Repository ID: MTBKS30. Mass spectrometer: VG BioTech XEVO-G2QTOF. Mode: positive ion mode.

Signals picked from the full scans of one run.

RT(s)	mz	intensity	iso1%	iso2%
205	337.094	2.6e2	-	-
206	727.214	3.4e2	-	-
206	499.137	2.4e2	-	-
206	385.121	2.3e2	-	-
206	223.132	1.8e2	-	-
206	343.130	1.8e2	-	-
207	389.156	3.7e2	-	-
207	435.167	1.5e2	-	-
208	119.085	5.2e2	-	-
208	165.090	4.0e2	-	-
208	123.116	3.8e2	-	-
208	121.099	3.5e2	-	-
208	441.125	3.3e2	-	-
208	735.342	1.3e2	-	-
209	151.076	4.6e2	-	-
209	549.253	4.3e2	-	-
209	130.050	3.3e2	-	-
209	107.085	2.8e2	-	-
209	400.213	2.5e2	-	-
209	389.213	2.3e2	-	-
212	734.319	4.7e2	28	-
212	127.036	1.9e2	-	-
212	565.215	1.3e2	-	-
213	145.050	4.8e2	-	-
213	492.182	3.6e2	-	-
213	531.137	3.5e2	-	-
213	164.070	2.7e2	-	-
213	465.155	2.7e2	-	-
213	622.270	2.5e2	-	-
213	179.106	1.9e2	-	-
213	109.099	1.3e2	-	-
214	605.267	2.6e2	-	-
214	205.122	2.4e2	-	-
214	169.087	1.4e2	-	-
214	164.047	1.3e2	-	-
215	330.132	4.6e2	-	-
215	181.049	4.5e2	-	-
215	684.235	1.9e2	-	-
215	549.158	1.9e2	-	-
215	141.957	1.3e2	-	-
215	938.333	1.3e2	-	-
215	312.120	3.3e2	-	-
215	209.118	2.5e2	-	-
215	227.170	1.9e2	-	-
215	322.154	1.8e2	-	-
215	345.134	1.6e2	-	-
215	646.193	1.4e2	-	-
216	409.131	2.3e2	-	-
216	681.172	1.9e2	-	-
216	227.159	1.9e2	-	-
216	433.144	1.8e2	-	-
216	183.101	1.2e2	-	-
217	383.151	5.2e2	-	-
217	803.202	4.7e2	-	-
217	760.310	4.6e2	-	-
217	625.176	3.5e2	-	-
217	133.101	3.4e2	-	-
217	130.966	3.2e2	-	-
217	211.132	2.2e2	-	-
217	417.157	2.0e2	-	-
217	247.093	1.8e2	-	-
217	871.232	1.5e2	-	-
218	158.003	4.0e2	-	-
218	620.256	3.7e2	-	-
218	223.131	2.9e2	-	-
218	427.167	2.8e2	-	-
218	522.206	2.5e2	-	-
218	155.103	1.8e2	-	-
218	621.248	1.6e2	-	-
220	173.129	2.3e2	-	-
220	678.234	1.7e2	-	-
220	125.095	1.2e2	-	-
220	668.223	4.2e2	-	-
220	355.094	4.0e2	-	-
220	604.258	3.8e2	-	-
220	171.019	3.8e2	-	-
220	622.264	3.8e2	-	-
220	181.122	3.4e2	-	-
220	450.113	3.3e2	-	-
220	606.267	3.0e2	-	-
220	186.955	2.1e2	-	-
220	164.035	2.0e2	-	-
220	169.120	2.0e2	-	-
220	343.132	1.8e2	-	-
220	265.149	1.6e2	-	-
220	243.155	1.3e2	-	-
221	157.049	2.7e2	-	-
221	167.106	2.6e2	-	-
221	775.286	2.4e2	-	-
221	251.136	2.4e2	-	-
221	181.086	1.5e2	-	-
222	227.164	3.7e2	-	-
222	414.179	3.0e2	-	-
222	455.134	2.8e2	-	-
222	183.136	2.8e2	-	-
222	182.987	1.9e2	-	-
222	389.158	1.6e2	-	-
222	351.110	1.2e2	-	-
222	145.027	3.6e2	-	-
222	165.091	2.4e2	-	-
222	195.066	2.2e2	-	-
222	123.117	1.6e2	-	-
223	357.142	3.8e2	-	-
223	638.263	2.7e2	-	-
223	429.210	1.8e2	-	-
223	889.243	1.4e2	-	-
223	432.261	4.7e2	-	-
223	169.124	3.0e2	-	-
223	251.124	2.9e2	-	-
223	425.139	2.6e2	-	-
223	186.959	2.5e2	-	-
223	147.118	2.3e2	-	-
223	388.202	2.2e2	-	-
223	210.149	1.9e2	-	-
223	125.061	1.4e2	-	-
223	121.102	1.4e2	-	-
224	233.117	4.9e2	-	-
224	149.095	2.4e2	-	-
224	852.291	1.5e2	-	-
224	565.215	1.3e2	-	-
224	173.135	1.3e2	-	-
225	195.138	4.6e2	-	-
225	725.256	2.6e2	-	-
225	705.265	2.5e2	-	-
225	147.112	2.5e2	-	-
225	182.982	2.2e2	-	-
225	618.240	2.0e2	-	-
225	741.211	1.4e2	-	-
225	515.242	1.2e2	-	-
226	549.260	5.0e2	-	-
226	209.116	4.7e2	-	-
226	443.218	3.0e2	-	-
226	623.240	2.3e2	-	-
226	387.140	1.6e2	-	-
226	193.121	1.2e2	-	-
228	145.048	4.0e2	-	-
228	127.038	3.8e2	-	-
228	241.072	3.7e2	-	-
228	133.049	3.3e2	-	-
228	576.258	2.1e2	-	-
228	325.114	1.4e2	-	-
229	664.201	5.4e2	-	-
229	401.165	5.2e2	-	-
229	709.196	1.8e2	-	-
229	179.110	1.7e2	-	-
230	602.244	3.9e2	-	-
230	325.070	3.8e2	-	-
230	135.115	3.7e2	-	-
230	654.258	2.9e2	-	-
230	583.324	1.9e2	-	-
231	1181.431	2.5e2	-	-
231	605.241	1.9e2	-	-
232	1181.497	3.3e2	-	-
232	1112.470	2.1e2	-	-
235	503.192	2.7e2	-	-
236	483.203	4.0e2	-	-
236	627.177	3.6e2	-	-
236	579.203	3.3e2	-	-
236	606.280	2.8e2	-	-
238	435.160	2.2e2	-	-
238	518.201	1.7e2	-	-
238	369.124	1.4e2	-	-
239	330.131	3.0e2	-	-
239	139.112	1.5e2	-	-
239	211.132	1.3e2	-	-
240	417.155	4.1e2	-	-
240	163.149	2.4e2	-	-
240	141.958	1.9e2	-	-
240	130.008	1.9e2	-	-
240	473.215	1.3e2	-	-
243	688.258	2.8e2	-	-
243	413.187	2.7e2	-	-
243	583.212	2.4e2	-	-
243	219.105	2.2e2	-	-
243	684.252	1.8e2	-	-
244	175.147	3.8e2	-	-
245	289.070	4.9e2	-	-
245	135.117	1.8e2	-	-
246	173.131	5.4e2	-	-
246	193.157	3.2e2	-	-
248	447.091	3.7e2	-	-
248	667.236	3.5e2	-	-
248	182.986	3.0e2	-	-
248	353.195	2.3e2	-	-
248	534.249	1.8e2	-	-
250	803.298	1.8e2	-	-
250	665.215	1.4e2	-	-
250	155.106	1.2e2	-	-
251	205.122	4.2e2	-	-
251	465.091	3.2e2	-	-
251	221.154	3.1e2	-	-
251	620.262	2.7e2	-	-
251	325.112	1.7e2	-	-
251	123.118	1.2e2	-	-
252	158.005	3.1e2	-	-
252	604.254	2.8e2	-	-
252	147.117	2.4e2	-	-
252	182.982	1.9e2	-	-
252	127.039	1.6e2	-	-
253	613.195	3.6e2	-	-
